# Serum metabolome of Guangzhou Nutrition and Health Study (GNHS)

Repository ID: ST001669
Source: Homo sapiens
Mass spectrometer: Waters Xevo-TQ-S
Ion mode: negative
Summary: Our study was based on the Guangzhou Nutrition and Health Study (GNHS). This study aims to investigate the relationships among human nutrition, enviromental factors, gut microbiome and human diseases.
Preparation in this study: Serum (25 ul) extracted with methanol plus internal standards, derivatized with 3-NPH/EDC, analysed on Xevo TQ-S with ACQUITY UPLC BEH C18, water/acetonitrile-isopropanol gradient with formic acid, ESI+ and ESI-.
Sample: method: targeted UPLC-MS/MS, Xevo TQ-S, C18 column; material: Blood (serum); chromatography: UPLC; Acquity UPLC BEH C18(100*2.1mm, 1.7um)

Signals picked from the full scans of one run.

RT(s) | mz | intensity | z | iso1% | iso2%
306 | 225.000 | 1.3e3 | - | - | -
310 | 385.000 | 2.4e3 | - | - | -
311 | 418.900 | 1.1e4 | - | - | -
318 | 222.000 | 8.6e4 | - | - | -
324 | 225.000 | 2.2e6 | - | - | -
325 | 222.000 | 1.7e5 | - | - | -
339 | 225.000 | 9.7e3 | - | - | -
343 | 398.100 | 4.3e5 | - | - | -
344 | 404.100 | 8.6e3 | - | - | -
358 | 225.000 | 1.3e4 | - | - | -
